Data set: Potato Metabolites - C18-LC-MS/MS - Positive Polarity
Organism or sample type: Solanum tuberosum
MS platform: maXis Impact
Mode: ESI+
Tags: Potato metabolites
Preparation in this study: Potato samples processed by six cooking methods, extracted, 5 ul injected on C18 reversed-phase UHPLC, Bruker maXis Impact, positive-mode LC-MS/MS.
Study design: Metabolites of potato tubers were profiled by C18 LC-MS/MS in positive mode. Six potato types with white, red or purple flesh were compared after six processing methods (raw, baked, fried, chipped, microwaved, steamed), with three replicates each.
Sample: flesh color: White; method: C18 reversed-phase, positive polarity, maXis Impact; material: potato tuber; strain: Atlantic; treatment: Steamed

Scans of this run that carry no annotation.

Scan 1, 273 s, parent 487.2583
Strong (>40%): 156.0766, 173.1281. Medium (10-40%): 110.0710, 128.1067, 136.0751, 174.1314, 191.0800, 200.1020, 201.1224, 269.1587, 271.1386. Weak (<10%): 129.1012, 143.0811, 155.0810, 235.1066, 292.1255, 325.1378, 434.2012.

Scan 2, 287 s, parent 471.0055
Strong (>40%): 120.0796, 129.1010, 136.0741, 233.1263. Medium (10-40%): 84.0823, 121.0822, 127.0848, 130.1048, 177.1014, 205.0970, 209.0901, 217.1337, 226.1171, 230.1488, 243.1414, 245.1283, 261.1219, 323.1337.

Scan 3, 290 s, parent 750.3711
Strong (>40%): 187.1427, 203.1204, 215.1382, 318.1100, 401.2029, 532.2449, 631.3122, 750.3719. Medium (10-40%): 104.0531, 187.0686, 216.1414, 272.1611, 300.1570, 383.1954, 402.2063, 417.1806, 456.2439, 514.2314.

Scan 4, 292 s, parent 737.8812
Strong (>40%): 230.1129. Medium (10-40%): 129.0999, 217.1309, 245.1256, 737.8823. Weak (<10%): 86.0977, 120.0803, 141.1017, 171.0701, 186.1251, 199.1065, 213.0877, 231.1140, 287.1676, 346.1748, 622.0262, 684.4105, 686.3815.

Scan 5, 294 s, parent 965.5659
Strong (>40%): 226.1544, 965.5662. Medium (10-40%): 129.1017, 227.1552, 328.2214, 553.3687, 554.3750. Weak (<10%): 169.1301, 197.1297, 314.1372, 329.2271, 422.2762, 555.3875, 638.3307, 728.3936, 750.4857, 947.5585, 949.5488.

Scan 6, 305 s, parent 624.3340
Strong (>40%): 622.0216. Medium (10-40%): 539.9985. Weak (<10%): 136.0726, 393.9658, 477.9863, 558.0084.

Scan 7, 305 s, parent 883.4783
Strong (>40%): 883.4779. Medium (10-40%): 511.2084, 624.2905. Weak (<10%): 147.1105, 187.0690, 200.1361, 244.0902, 260.1934, 283.1004, 301.1106, 369.1731, 373.2757, 397.1667, 483.2133, 487.3180, 493.1983, 512.2104, 625.2923.

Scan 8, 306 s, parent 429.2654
Strong (>40%): 173.1259. Medium (10-40%): 116.0692, 201.1191. Weak (<10%): 86.0944, 87.0534, 98.0967, 102.0534, 117.0714, 129.1004, 136.0749, 174.1289, 202.1238, 216.1188, 229.1502.

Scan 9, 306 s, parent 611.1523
Strong (>40%): 303.0457. Medium (10-40%): 129.1012, 136.0719, 304.0496. Weak (<10%): 84.0783, 86.0951, 110.0695, 120.0773, 147.0719, 163.0352, 173.1276, 187.1061, 205.0984, 222.1203, 226.1507, 233.0946, 235.1159, 608.2908.

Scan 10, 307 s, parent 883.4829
Strong (>40%): 883.4829. Medium (10-40%): 301.1127, 511.2120, 624.2972. Weak (<10%): 129.1004, 147.1117, 187.0705, 260.1938, 271.0571, 283.1010, 373.2767, 374.2747, 397.1723, 466.1854, 512.2135, 596.3046, 625.3044, 866.4933.

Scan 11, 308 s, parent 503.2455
Strong (>40%): 129.1013, 185.1629, 323.0893. Medium (10-40%): 120.0798, 133.0993, 136.0736, 171.1099, 177.0532, 191.1421, 195.1143, 201.1221, 209.1526, 210.1594, 213.1572, 275.1666, 316.1502, 324.0934, 358.1628.

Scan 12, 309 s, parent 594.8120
Strong (>40%): 102.0572, 115.0850, 120.0812, 129.1031, 181.0934, 183.1498, 201.1205, 226.1192, 227.1134, 351.0851, 376.2201, 425.2131, 486.2580, 486.7552, 539.2553, 594.8150. Medium (10-40%): 177.0545, 450.2629.

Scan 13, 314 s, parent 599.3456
Strong (>40%): 173.1283, 187.1073. Medium (10-40%): 129.1013, 287.0984. Weak (<10%): 86.0962, 136.0762, 174.1317, 188.1104, 201.1219, 230.0757, 299.2074, 372.1868, 400.1829, 412.2907, 469.2011, 487.2132, 572.3021, 585.2969.

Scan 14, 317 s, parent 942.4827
Strong (>40%): 942.4797. Medium (10-40%): 129.1020, 300.1161, 413.2018, 454.1919, 472.2020, 484.2344, 567.2763, 568.2822, 585.2845, 586.2855, 675.3299, 776.3679, 819.4631, 876.4522, 876.9545, 886.4393, 934.4686.

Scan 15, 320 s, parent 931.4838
Strong (>40%): 931.4814. Medium (10-40%): 212.1013, 217.1319, 245.1250, 281.1231, 299.1330, 317.0601, 346.1715, 380.1878, 616.3245, 617.3300, 821.9197, 822.4225. Weak (<10%): 120.0791, 219.1313, 799.4080, 928.9803, 929.4648.

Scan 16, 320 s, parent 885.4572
Strong (>40%): 885.4564. Medium (10-40%): 129.1015, 183.1479, 186.1202, 211.1430, 287.1712, 300.1161, 371.1531, 425.2343, 454.1938, 472.1985, 484.2366, 567.2719, 585.2845, 762.3912, 829.4192. Weak (<10%): 197.1266, 662.3302.

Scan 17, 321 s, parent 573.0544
Strong (>40%): 110.0702, 120.0789, 129.1009, 136.0728, 446.7313, 447.2335. Medium (10-40%): 106.0531, 119.0478, 156.1084, 175.1117, 183.1099, 187.1014, 201.1221, 310.1065, 346.7111, 360.7032, 456.2289, 470.2668.

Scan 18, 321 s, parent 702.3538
Strong (>40%): 129.0994, 147.0739, 183.1452, 230.0741, 326.1664. Medium (10-40%): 120.0778, 130.0479, 211.1407, 229.1180, 233.1266, 245.1806, 261.1211, 276.1693, 299.1331, 327.1252, 363.1904, 502.2900, 587.8221.

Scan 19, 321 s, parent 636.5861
Strong (>40%): 396.2243, 396.7253. Medium (10-40%): 129.1000, 169.1302, 300.1139, 397.2235, 454.1844. Weak (<10%): 136.0741, 175.1158, 183.1460, 197.1259, 203.0621, 237.1301, 254.1522, 371.1507, 387.7110, 472.1967, 538.2937.

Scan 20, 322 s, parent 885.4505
Strong (>40%): 129.1008, 197.1258, 242.1461, 268.1577, 425.2317, 585.2859, 662.3345, 882.4664. Medium (10-40%): 120.0768, 169.1305, 244.0938, 287.1651, 298.1675, 454.1929, 567.2768, 568.2666, 865.4557, 866.4777.

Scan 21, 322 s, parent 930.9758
Strong (>40%): 616.3190, 930.9722. Medium (10-40%): 120.0790, 129.1003, 212.0981, 217.1280, 219.1297, 245.1203, 299.1310, 317.0572, 346.1698, 370.1976, 398.1968, 567.2908, 617.3192, 813.4082, 822.4169, 929.4712.

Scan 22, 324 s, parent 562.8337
Strong (>40%): 185.1629, 243.1428, 326.1682. Medium (10-40%): 86.0960, 129.1007, 132.1000, 183.1476, 187.1058, 208.1059, 209.0903, 211.1414, 213.1575, 226.1168, 231.1675, 325.1850, 340.1588, 357.1848, 440.2102.

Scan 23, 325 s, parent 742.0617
Strong (>40%): 472.2832. Medium (10-40%): 169.1314, 300.1161, 473.2855, 704.0334, 742.0613. Weak (<10%): 129.1004, 183.1469, 197.1259, 211.1436, 254.1580, 274.1006, 371.1537, 425.2348, 454.1887, 472.1986, 704.3674, 704.7004.

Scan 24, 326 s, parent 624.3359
Strong (>40%): 622.0250. Medium (10-40%): 120.0795, 129.1005, 166.0854, 185.1630, 187.1056, 207.1106, 253.1161, 326.1689, 448.2437, 540.0019, 570.3210. Weak (<10%): 183.1471, 213.1580, 254.1190, 358.1696, 448.7471, 477.9858.

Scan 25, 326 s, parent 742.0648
Strong (>40%): 472.2831. Medium (10-40%): 129.1010, 183.1465, 185.0916, 197.1257, 203.0640, 300.1161, 371.1487, 425.2370, 473.2864, 740.4523, 742.0656. Weak (<10%): 169.1317, 244.1262, 413.2014, 454.1994, 474.2954, 739.4455.

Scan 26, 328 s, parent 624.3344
Strong (>40%): 622.0237. Medium (10-40%): 540.0021. Weak (<10%): 120.0796, 166.0849, 185.1630, 253.1149, 331.9475, 393.9671, 475.9890, 477.9829, 558.0089.

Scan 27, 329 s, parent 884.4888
Strong (>40%): 882.4720, 884.4857. Weak (<10%): 453.1682, 454.1684, 552.8206, 870.5096.

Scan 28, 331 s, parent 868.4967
Strong (>40%): 866.4813, 868.4951.

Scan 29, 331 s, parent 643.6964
Strong (>40%): 129.1006, 185.1245, 228.1327. Medium (10-40%): 147.0743, 157.1299, 159.0878, 183.1465, 185.1581, 186.0849, 199.1083, 201.1253, 211.1438, 227.0970, 229.1174, 341.1402, 343.1892, 358.1772, 553.3175.

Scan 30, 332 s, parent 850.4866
Strong (>40%): 850.4859. Weak (<10%): 84.0412, 86.0971, 129.0978, 134.0461, 138.0535, 169.1297, 175.1128, 209.0870, 221.1024, 233.1436, 249.0961, 320.1359, 324.1344, 397.2073, 447.2266, 552.8253, 553.3293.

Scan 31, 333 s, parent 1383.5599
Strong (>40%): 249.0972, 435.1607, 436.1638, 1383.5621. Medium (10-40%): 159.0922, 183.1474, 213.1658, 221.1006, 292.1409, 320.1363, 325.1238, 645.3193, 1238.8121, 1310.2699, 1326.3042, 1352.3257, 1358.2122, 1371.8910.

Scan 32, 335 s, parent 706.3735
Strong (>40%): 120.0791, 129.1007, 187.1064, 486.2534, 692.8510, 693.3529, 706.3734. Medium (10-40%): 84.0818, 136.0739, 173.1288, 183.1496, 205.1165, 213.1610, 229.1130, 486.7614, 635.8382, 679.3568, 693.8457.

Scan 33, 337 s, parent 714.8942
Strong (>40%): 552.8286, 553.3298. Medium (10-40%): 553.8308. Weak (<10%): 129.1011, 169.1333, 183.1490, 186.1229, 197.1271, 203.0636, 211.1433, 274.1021, 300.1187, 371.1538, 425.2368, 454.1913, 472.2036, 509.3160, 554.3329.

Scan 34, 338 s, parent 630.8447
Strong (>40%): 120.0791, 166.0848, 201.1211, 253.1182. Medium (10-40%): 86.0975, 129.1009, 185.1622, 207.1129, 211.1408, 230.0783, 254.1223, 325.1801, 326.1704, 358.1685, 448.7490, 457.2751, 553.2983, 570.3231.

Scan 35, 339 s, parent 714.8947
Strong (>40%): 552.8289, 553.3316. Medium (10-40%): 129.1010, 157.0971, 169.1321, 197.1295, 300.1194, 425.2402, 472.2020, 553.8311. Weak (<10%): 183.1489, 328.1851, 371.1544, 387.2258, 454.1916, 509.8110, 554.3372, 644.3289.

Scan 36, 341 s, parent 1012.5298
Strong (>40%): 159.0902, 489.2297, 650.2958, 1010.4594, 1012.5303. Medium (10-40%): 315.1500, 397.2481, 425.2363, 556.3338, 557.3296, 632.2853, 647.3105, 675.3095, 745.3566, 763.3730, 764.3698, 782.3719, 881.4434.

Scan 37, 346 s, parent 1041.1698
Strong (>40%): 110.0705, 159.0906, 377.1548, 563.2174, 564.2174, 1041.1633. Medium (10-40%): 120.0803, 130.0660, 175.1053, 204.0874, 233.1298, 261.1252, 324.1303, 349.1594, 417.2155, 435.2285, 954.1011, 1022.6321.

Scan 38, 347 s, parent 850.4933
Strong (>40%): 850.4941. Weak (<10%): 136.0751, 227.1050, 297.1855, 315.1892, 848.4841.

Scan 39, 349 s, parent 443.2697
Strong (>40%): 398.3415. Medium (10-40%): 399.3446. Weak (<10%): 400.3481.

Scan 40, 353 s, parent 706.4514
Strong (>40%): 706.4504. Weak (<10%): 129.1011, 704.4371.

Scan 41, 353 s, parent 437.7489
Strong (>40%): 398.3404. Medium (10-40%): 399.3443, 437.7472. Weak (<10%): 86.0307, 98.0950, 111.0452, 129.0555, 147.0647, 275.1144, 380.3273, 400.3480.

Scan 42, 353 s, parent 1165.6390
Strong (>40%): 852.5082, 853.5120. Medium (10-40%): 854.5104. Weak (<10%): 115.0844, 131.0825, 138.0525, 163.0580, 168.0633, 204.0887, 219.0768, 228.1329, 273.1029, 325.1058, 326.1091, 382.3139, 633.3581, 639.9807, 855.5108.

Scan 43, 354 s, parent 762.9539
Strong (>40%): 169.0968, 173.1278, 187.1440, 252.1338, 270.1449, 514.3229. Medium (10-40%): 86.0965, 201.1227, 215.1380, 245.1855, 365.2175, 383.2289, 412.2919, 515.3262, 631.8578, 632.3593, 640.8633, 641.3632.

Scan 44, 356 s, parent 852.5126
Strong (>40%): 852.5126.

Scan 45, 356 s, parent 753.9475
Strong (>40%): 86.0973, 169.0959, 187.1418, 252.1350, 270.1450, 752.4201. Medium (10-40%): 120.0792, 197.1266, 215.1380, 226.1143, 245.1879, 383.2290, 514.3211, 554.2927, 555.3087, 560.3980, 622.8517, 623.3486.

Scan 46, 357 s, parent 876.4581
Strong (>40%): 120.0791, 129.1017, 138.0548, 169.1344, 197.1284, 300.1178, 371.1572, 425.2378, 454.1922, 472.2036, 867.4542, 876.4567. Medium (10-40%): 201.1209, 473.2082, 705.8577, 757.4034, 819.9262, 872.4999.

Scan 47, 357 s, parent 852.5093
Strong (>40%): 852.5096.

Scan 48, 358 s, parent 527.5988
Strong (>40%): 120.0802. Medium (10-40%): 110.0709, 166.0859, 173.1278, 217.1326, 245.1271, 253.0921, 338.1808. Weak (<10%): 121.0836, 129.1020, 181.1076, 201.1238, 365.6597, 368.1193, 414.1862, 422.2012, 453.2085, 522.2597.

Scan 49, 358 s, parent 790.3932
Strong (>40%): 217.1331, 245.1273, 509.2748. Medium (10-40%): 120.0791, 166.0866, 173.1287, 218.1345, 219.1465, 246.1327, 253.0938, 265.1518, 338.1821, 344.1948, 528.2412, 658.8176, 707.8558, 708.3569, 790.3893.

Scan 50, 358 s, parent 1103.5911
Strong (>40%): 1103.5869. Weak (<10%): 129.1018, 141.0661, 163.0571, 177.0543, 185.1131, 197.1281, 204.0880, 425.2433, 639.2385, 790.8862, 832.9424, 858.4197, 858.9106, 866.4676, 961.4917, 1093.0378, 1094.0861.

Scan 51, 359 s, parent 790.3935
Strong (>40%): 217.1331, 245.1289, 509.2734. Medium (10-40%): 110.0704, 120.0805, 129.1002, 173.1295, 201.1292, 219.1467, 253.0933, 265.1529, 338.1834, 344.1943, 528.7380, 658.3124, 707.8577, 708.3535, 790.3945.

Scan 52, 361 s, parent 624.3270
Strong (>40%): 622.0284. Medium (10-40%): 173.1283, 540.0045. Weak (<10%): 120.0793, 129.1020, 201.1218, 217.1326, 218.1490, 245.1286, 247.1421, 344.1970, 393.9702, 413.9730, 455.9886, 475.9919, 477.9895, 491.2653, 558.0140.

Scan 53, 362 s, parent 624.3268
Strong (>40%): 622.0288. Medium (10-40%): 173.1280, 540.0065. Weak (<10%): 120.0796, 129.1013, 201.1226, 217.1344, 218.1478, 219.1498, 245.1284, 344.1947, 393.9694, 475.9935, 477.9897, 491.2630, 558.0153.

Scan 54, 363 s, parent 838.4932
Strong (>40%): 838.4932. Weak (<10%): 86.0953, 129.1003, 145.0523, 163.0592, 169.1406, 171.1176, 182.1116, 188.1245, 194.2259, 199.1027, 245.2206, 301.2127, 411.2619, 480.9178, 529.2751, 740.3570, 836.5540.

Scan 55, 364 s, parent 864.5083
Strong (>40%): 864.5083. Weak (<10%): 86.0971, 116.0705, 121.0667, 143.1174, 147.0802, 187.1102, 201.1230, 209.1328, 215.1330, 245.1334, 249.1250, 256.1300, 344.2012, 604.3491, 778.4020, 806.9263, 862.4886.

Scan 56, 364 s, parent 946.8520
Strong (>40%): 946.8521. Medium (10-40%): 127.0357, 129.0996, 169.1361, 187.1058, 199.1127, 201.1232, 230.1084, 299.1794, 383.3371, 425.2404, 426.2493, 821.9616, 827.4651, 835.9667, 836.4626, 928.4681, 943.0313.

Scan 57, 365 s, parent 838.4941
Strong (>40%): 838.4935. Medium (10-40%): 97.0353, 99.0574, 110.0719, 129.1020, 130.0655, 136.0753, 147.0591, 171.0838, 184.1081, 187.1476, 191.1511, 212.1369, 245.1322, 315.1908, 331.1211, 756.7778, 760.6500.

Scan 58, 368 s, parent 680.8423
Strong (>40%): 91.0526, 102.0585, 120.0815, 121.0990, 129.1001, 131.0813, 133.1027, 159.1178, 183.1080, 299.1974, 301.1098, 317.2086, 347.0951, 359.2202, 374.1660, 414.1988, 622.0273, 665.3114.

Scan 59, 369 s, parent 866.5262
Strong (>40%): 866.5248. Weak (<10%): 116.0707, 120.0822, 126.0617, 129.1030, 136.0779, 169.1001, 200.1339, 215.1382, 252.1377, 270.1440, 282.1875, 487.3350, 514.3299, 673.3871, 755.3457, 809.4081, 864.5043.

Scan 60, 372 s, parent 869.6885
Strong (>40%): 228.1328, 260.1942, 315.1302, 542.2560, 673.3879, 674.3927, 772.4545. Medium (10-40%): 186.0869, 200.1017, 200.1387, 244.0929, 246.0884, 261.0920, 301.1147, 313.1848, 357.1763, 773.4603, 867.5206.

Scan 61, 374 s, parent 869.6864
Strong (>40%): 86.0936, 120.0809, 129.1042, 147.1136, 185.1261, 197.1280, 200.1031, 228.1322, 246.0899, 261.0843, 301.1237, 359.1599, 397.3112, 401.1618, 673.3875, 748.3450, 866.5242, 867.5146.

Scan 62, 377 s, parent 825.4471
Strong (>40%): 120.0808, 129.1015, 185.1643, 213.1592, 229.1169, 258.1094, 276.1330, 357.1763, 375.1850, 522.2541, 584.3386, 822.4550, 822.9586, 825.4473. Medium (10-40%): 118.0845, 165.1014, 233.1643, 326.1725.

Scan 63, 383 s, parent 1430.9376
Strong (>40%): 116.0715, 1430.9280. Medium (10-40%): 136.0734, 187.1440, 217.1322, 245.1280, 263.1384, 360.1855, 988.9238, 1321.8859, 1383.2260, 1392.5791, 1393.5656, 1394.0393, 1417.3344, 1424.9434, 1425.2891, 1425.6412.

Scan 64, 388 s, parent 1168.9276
Strong (>40%): 228.1339, 542.2625, 673.3865, 772.4547, 900.5145, 901.5145, 999.5762, 1168.9241. Medium (10-40%): 229.1365, 260.1989, 357.1730, 487.3211, 655.3386, 883.4860, 1000.5781, 1009.9904, 1010.4692, 1112.6523.

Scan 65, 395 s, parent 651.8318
Strong (>40%): 120.0790, 183.1096, 229.1153, 244.0934, 276.1348, 326.1706. Medium (10-40%): 84.0418, 183.1482, 226.0822, 258.1107, 327.1728, 328.1910, 341.1512, 357.1751, 375.1894, 397.2454, 425.2406, 538.3256.

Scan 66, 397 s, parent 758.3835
Strong (>40%): 120.0796, 229.1177, 276.1332, 326.1708. Medium (10-40%): 121.0830, 183.1096, 183.1505, 214.1216, 241.0803, 244.0919, 247.1284, 258.1091, 259.1134, 357.1754, 375.1856, 457.2043, 522.2570, 668.3352.

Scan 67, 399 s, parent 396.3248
Strong (>40%): 396.3256. Weak (<10%): 106.0884, 129.1070, 136.0897, 151.1493, 158.0991, 164.0468, 166.1546, 174.0691, 175.0016, 193.0054, 216.1577, 222.0559, 227.0346, 272.9424, 297.0997, 377.7006, 394.3300.

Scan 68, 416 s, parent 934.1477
Strong (>40%): 116.0723, 237.1226. Medium (10-40%): 70.0298, 101.0682, 119.0036, 131.0916, 136.0744, 143.1176, 174.0956, 187.1470, 217.0820, 229.1543, 238.1261, 260.1978, 301.1237, 787.0498, 873.1120, 930.4747.

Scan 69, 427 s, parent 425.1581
Strong (>40%): 425.1592. Medium (10-40%): 81.0752, 95.0884, 121.0644, 136.0747, 181.0130, 196.0701, 201.0094, 253.0379, 258.0696, 269.2204, 272.1417, 289.1045. Weak (<10%): 105.0669, 119.0462, 223.1508, 289.1411, 371.7121.

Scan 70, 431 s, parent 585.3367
Strong (>40%): 216.1225. Medium (10-40%): 123.1153, 159.0648, 202.1058, 217.1248, 371.2184, 585.3329. Weak (<10%): 84.0819, 115.0386, 129.0992, 176.0908, 242.1395, 298.2036, 324.2165, 325.2198, 372.2274, 409.1621.

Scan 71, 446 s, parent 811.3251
Strong (>40%): 425.1360. Medium (10-40%): 409.1615, 426.1392, 427.1373. Weak (<10%): 410.1647.

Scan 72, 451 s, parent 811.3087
Strong (>40%): 409.1607, 425.1414. Medium (10-40%): 84.0783, 86.0940, 113.0690, 120.0794, 129.1055, 166.0628, 203.0616, 237.1215, 313.1995, 362.1867, 410.1655, 426.1473, 555.2999, 576.0351, 601.7324, 807.8818.

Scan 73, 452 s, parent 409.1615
Strong (>40%): 409.1598. Medium (10-40%): 289.1033. Weak (<10%): 84.0801, 120.0930, 121.0776, 129.1049, 131.0620, 136.0181, 158.0894, 161.0230, 161.1290, 201.0744, 226.0186, 253.9753, 256.1473, 268.1744, 276.1353, 403.4206.

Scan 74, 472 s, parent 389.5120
Strong (>40%): 119.0492, 175.0153, 331.1287. Medium (10-40%): 176.0177, 231.0772, 275.0642, 332.1335. Weak (<10%): 83.0476, 120.0498, 121.0612, 145.1046, 177.0172, 181.0203, 193.0256, 227.0464, 232.0799, 243.0754, 276.0681.
